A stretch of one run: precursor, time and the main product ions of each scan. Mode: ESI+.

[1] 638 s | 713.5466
(81.0707, 9.55)
(84.0818, 13.21)
(89.0608, 13.65)
(95.0869, 14.16)
(97.1019, 4.12)
(107.0618, 3.21)
(109.1022, 5.91)
(120.9681, 26.61)
(121.1031, 4.30)
(123.1181, 6.74)
(129.1041, 9.93)
(133.0869, 6.07)
(133.1026, 3.92)
(135.1192, 3.53)
(137.1337, 3.16)
(153.0684, 82.71)
(155.0838, 5.95)
(164.0111, 42.01)
(183.0796, 13.39)
(184.0812, 6.38)
(185.0953, 100.00)
(255.2364, 8.32)
(288.7726, 3.01)
(341.2797, 3.54)
(550.5005, 13.93)
(572.4834, 20.36)
(670.4594, 5.14)
(681.5307, 6.79)

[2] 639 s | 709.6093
(81.0711, 5.49)
(84.0819, 100.00)
(102.0928, 9.25)
(123.1187, 12.58)
(129.1042, 48.70)
(130.0884, 8.21)
(228.1275, 5.76)
(283.2688, 16.51)
(340.3276, 69.66)
(380.2872, 6.20)
(394.3037, 5.70)
(398.2983, 3.08)
(408.3194, 9.02)
(422.3356, 28.40)
(426.3311, 3.78)
(436.3519, 3.18)
(439.3622, 7.76)
(440.3461, 14.29)
(457.3731, 11.53)
(691.6121, 17.08)

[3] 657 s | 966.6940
(117.0919, 4.35)
(131.0713, 8.06)
(133.0869, 100.00)
(175.0981, 8.65)
(177.1138, 23.01)
(221.1408, 7.89)
(283.1784, 3.57)
(309.1945, 4.55)
(767.4719, 26.17)
(966.7041, 27.95)

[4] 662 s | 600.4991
(86.0593, 10.71)
(87.0433, 5.23)
(89.0589, 100.00)
(90.0623, 15.45)
(95.0847, 3.54)
(133.0850, 59.13)
(134.0884, 14.38)
(177.1112, 11.43)
(178.1145, 3.69)
(415.2537, 12.77)
(416.2576, 21.53)
(583.4915, 47.27)

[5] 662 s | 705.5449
(81.0711, 6.59)
(83.0863, 3.85)
(87.0453, 7.53)
(89.0611, 100.00)
(90.0645, 25.24)
(91.0655, 9.60)
(95.0870, 8.00)
(97.1019, 3.13)
(109.1028, 5.36)
(121.1027, 3.71)
(133.0882, 51.07)
(134.0915, 20.34)
(135.0932, 10.11)
(177.1153, 7.67)
(178.1183, 4.52)
(179.1200, 3.33)
(504.3183, 5.01)
(505.3233, 13.23)
(506.3244, 16.74)
(563.5134, 5.73)
(564.5189, 78.47)

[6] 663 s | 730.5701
(87.0453, 12.98)
(89.0609, 100.00)
(95.0869, 3.37)
(117.0929, 5.82)
(133.0880, 57.03)
(173.1562, 6.34)
(177.1153, 13.39)
(221.1414, 3.44)
(255.2366, 64.55)
(503.3159, 23.39)
(589.5292, 6.74)
(730.5796, 18.84)

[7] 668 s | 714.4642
(81.0709, 8.71)
(83.0867, 5.91)
(85.0296, 12.81)
(89.0610, 6.82)
(95.0868, 11.21)
(97.0299, 4.72)
(97.1026, 8.34)
(109.1027, 5.81)
(111.1186, 5.03)
(123.1187, 5.90)
(127.0411, 5.36)
(133.0882, 4.70)
(145.0521, 3.34)
(164.0109, 3.88)
(263.2788, 4.94)
(281.2896, 5.06)
(299.3003, 4.82)
(355.3274, 100.00)
(373.3391, 19.95)

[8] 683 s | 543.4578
(89.0594, 100.00)
(90.0628, 33.25)
(91.0638, 16.27)
(133.0857, 56.54)
(134.0890, 26.56)
(135.0904, 15.95)
(136.0932, 3.75)
(177.1120, 7.86)
(178.1154, 5.97)
(179.1171, 5.37)
(327.2005, 5.69)
(328.2050, 16.20)
(329.2070, 36.16)
(330.2098, 26.00)

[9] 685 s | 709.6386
(89.0610, 100.00)
(90.0643, 11.65)
(133.0881, 67.92)
(134.0918, 10.42)
(165.9745, 3.02)
(177.1153, 12.73)
(240.1566, 3.30)
(327.2077, 61.43)
(328.2104, 28.00)
(492.3607, 3.06)
(496.2745, 8.99)
(552.3467, 4.35)
(608.4047, 3.52)
(664.4630, 3.67)
(709.6468, 7.81)

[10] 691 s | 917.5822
(114.9249, 3.36)
(115.9915, 4.01)
(128.1550, 3.55)
(152.8391, 4.43)
(179.0536, 5.22)
(282.0381, 6.83)
(307.2654, 6.32)
(309.2812, 10.22)
(310.2850, 5.50)
(751.5284, 8.49)
(833.5449, 6.12)
(917.5892, 100.00)

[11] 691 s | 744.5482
(87.0453, 16.11)
(89.0610, 100.00)
(91.0556, 5.98)
(95.0866, 8.15)
(107.0866, 8.75)
(109.1028, 8.91)
(131.0724, 6.07)
(133.0880, 52.99)
(177.1143, 11.90)
(503.3156, 19.01)

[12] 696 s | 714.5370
(81.0706, 16.27)
(85.1022, 10.65)
(87.0451, 26.51)
(89.0609, 80.50)
(95.0866, 19.91)
(107.0865, 11.28)
(109.1025, 21.41)
(111.0451, 11.26)
(128.0242, 10.70)
(133.0877, 49.96)
(185.0827, 18.69)
(237.8596, 10.86)
(283.2687, 74.42)
(355.2709, 10.39)
(405.2805, 100.00)
(427.3300, 13.08)
(433.3102, 22.33)
(435.3235, 15.64)
(441.3297, 28.12)
(455.3537, 14.54)
(527.4648, 59.26)
(551.5141, 36.92)
(569.3806, 12.44)
(617.5459, 10.39)

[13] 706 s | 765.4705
(85.0564, 4.17)
(267.0641, 14.68)
(521.3988, 100.00)
(733.4529, 3.74)
(735.4620, 24.08)

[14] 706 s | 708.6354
(87.0453, 6.92)
(89.0611, 100.00)
(117.0927, 5.62)
(133.0881, 65.28)
(177.1156, 10.53)
(221.1423, 3.42)
(227.2041, 3.18)
(239.1512, 3.41)
(283.1814, 7.90)
(283.2692, 3.83)
(327.2079, 64.26)
(383.1481, 5.52)
(439.2125, 18.91)
(448.3582, 6.43)
(495.2757, 48.61)
(551.3400, 20.76)
(607.4046, 22.31)
(663.4666, 16.15)
(708.6406, 12.45)

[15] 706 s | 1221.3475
(149.0452, 22.72)
(165.9997, 3.19)
(167.0549, 4.21)
(184.0875, 3.36)
(221.0846, 8.57)
(223.0631, 8.16)
(225.0432, 13.83)
(268.9787, 13.12)
(281.0528, 25.49)
(282.0539, 5.29)
(285.0112, 47.46)
(286.0114, 13.53)
(287.8357, 3.79)
(299.0630, 44.73)
(300.0639, 12.35)
(341.0194, 17.10)
(355.0710, 100.00)
(355.1173, 5.68)
(356.0714, 35.35)
(359.0298, 43.99)
(360.0310, 18.55)
(371.1032, 20.41)
(372.1013, 9.69)
(381.2321, 4.31)
(429.0909, 25.78)
(430.0927, 15.16)
(445.1204, 6.79)
(446.1212, 4.29)

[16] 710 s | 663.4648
(89.0600, 1.80)
(327.0820, 2.94)
(383.1454, 10.98)
(439.2090, 27.69)
(495.2713, 57.52)
(551.3354, 24.16)
(607.3988, 15.33)
(663.4720, 100.00)

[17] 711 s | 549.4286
(74.0964, 5.53)
(81.0697, 5.24)
(89.0597, 8.89)
(95.0853, 6.29)
(109.1021, 4.64)
(123.0419, 10.36)
(123.1168, 7.51)
(133.0860, 5.69)
(162.0933, 4.15)
(195.1237, 7.43)
(341.2467, 5.77)
(549.4286, 100.00)

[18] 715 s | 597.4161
(89.0596, 4.96)
(299.1654, 100.00)
(299.2583, 7.71)
(313.1814, 3.71)
(355.1912, 35.55)
(533.4161, 9.87)
(597.4158, 91.94)

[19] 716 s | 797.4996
(89.0591, 4.24)
(133.0853, 2.74)
(267.0617, 2.57)
(373.2728, 1.83)
(401.2685, 1.81)
(416.9553, 1.71)
(446.2048, 1.82)
(521.3903, 2.36)
(534.8843, 1.43)
(553.4193, 39.06)
(567.4394, 1.45)
(723.5178, 2.99)
(725.0349, 1.42)
(735.4564, 1.49)
(765.4623, 4.14)
(767.4814, 11.11)
(797.4944, 100.00)

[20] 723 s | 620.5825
(89.0593, 69.04)
(133.0855, 49.32)
(151.0961, 5.69)
(177.1120, 6.95)
(195.1224, 6.67)
(239.1489, 100.00)

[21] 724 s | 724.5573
(87.0452, 4.32)
(89.0609, 46.80)
(117.0927, 12.38)
(133.0881, 28.88)
(177.1151, 5.22)
(283.1806, 4.50)
(309.2407, 4.58)
(309.2849, 100.00)
(327.2065, 3.37)
(371.2354, 21.95)

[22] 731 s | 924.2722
(149.0450, 13.73)
(167.0552, 4.74)
(221.0846, 3.58)
(223.0642, 13.64)
(225.0435, 8.52)
(227.0220, 3.23)
(239.0953, 3.02)
(268.9791, 13.76)
(281.0519, 17.03)
(285.0103, 38.53)
(297.0835, 3.65)
(299.0624, 34.62)
(324.9866, 4.64)
(341.0185, 17.60)
(355.0701, 100.00)
(359.0287, 42.72)
(371.1017, 28.81)
(373.0816, 4.01)
(415.0374, 4.88)
(429.0896, 31.25)
(445.1205, 8.26)

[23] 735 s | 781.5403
(218.0548, 3.72)
(257.0778, 7.18)
(272.1019, 5.16)
(325.1415, 2.37)
(339.1562, 2.29)
(340.1643, 2.45)
(357.1667, 9.94)
(425.2297, 11.32)
(451.2450, 12.14)
(463.2459, 2.02)
(475.2812, 2.74)
(477.2604, 65.09)
(493.2915, 9.73)
(543.3417, 2.72)
(559.3389, 7.17)
(561.3539, 8.76)
(611.4047, 2.08)
(629.4154, 4.82)
(643.4317, 2.18)
(655.4321, 6.00)
(681.4476, 13.84)
(723.4952, 5.07)
(749.5082, 9.99)
(763.5250, 30.13)
(781.5320, 100.00)

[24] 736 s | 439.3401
(89.0593, 73.29)
(90.0626, 14.17)
(133.0854, 39.01)
(134.0888, 13.71)
(151.0961, 2.93)
(177.1116, 4.31)
(178.1161, 2.68)
(195.1216, 4.02)
(239.1487, 34.64)
(240.1519, 23.82)
(439.3424, 100.00)

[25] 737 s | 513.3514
(89.0602, 62.89)
(90.0636, 11.36)
(133.0869, 39.21)
(134.0904, 11.24)
(177.1138, 6.74)
(289.1024, 3.83)
(327.2051, 18.40)
(328.2086, 21.56)
(345.1652, 23.33)
(401.2291, 56.05)
(457.2921, 100.00)
(513.3566, 21.51)

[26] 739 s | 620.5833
(89.0593, 68.75)
(133.0856, 47.95)
(151.0962, 5.63)
(177.1119, 7.73)
(195.1225, 5.11)
(239.1489, 100.00)

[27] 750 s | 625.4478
(313.1809, 82.03)
(313.2727, 4.87)
(327.1965, 18.01)
(369.2072, 44.85)
(383.2232, 4.50)
(407.2775, 3.09)
(561.4491, 8.71)
(625.4463, 100.00)

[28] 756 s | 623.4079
(81.0699, 6.82)
(89.0597, 13.12)
(104.0386, 4.15)
(120.1359, 4.03)
(131.0177, 4.25)
(133.0864, 7.16)
(133.1007, 6.18)
(147.1162, 4.91)
(187.0758, 5.33)
(272.0367, 4.56)
(325.2348, 7.52)
(399.1404, 4.82)
(425.3428, 12.32)
(511.2695, 6.41)
(623.4106, 100.00)

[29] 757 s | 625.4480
(299.1654, 21.56)
(305.2090, 2.61)
(313.1809, 79.59)
(313.2730, 5.40)
(327.1967, 3.65)
(355.1912, 11.06)
(369.2074, 43.48)
(561.4494, 8.56)
(625.4473, 100.00)

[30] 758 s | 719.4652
(87.0455, 11.09)
(89.0550, 28.81)
(89.0616, 100.00)
(90.0643, 13.67)
(133.0889, 56.86)
(134.0917, 18.18)
(146.0789, 12.47)
(197.0953, 25.95)
(277.0114, 11.81)
(331.1373, 21.97)
(381.2846, 16.63)
(399.2027, 22.31)
(431.2275, 16.95)
(449.6797, 12.82)
(467.2648, 17.23)
(551.3222, 22.39)
(578.5343, 24.49)
(619.3860, 27.85)
(687.4561, 17.95)
(701.4716, 51.04)
(703.0135, 12.49)

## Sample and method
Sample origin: Streptomyces coelicolor
Acquired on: Orbitrap ID-X
Method: Orbitrap ID-X LC-MS/MS
Extract: butanol
Project: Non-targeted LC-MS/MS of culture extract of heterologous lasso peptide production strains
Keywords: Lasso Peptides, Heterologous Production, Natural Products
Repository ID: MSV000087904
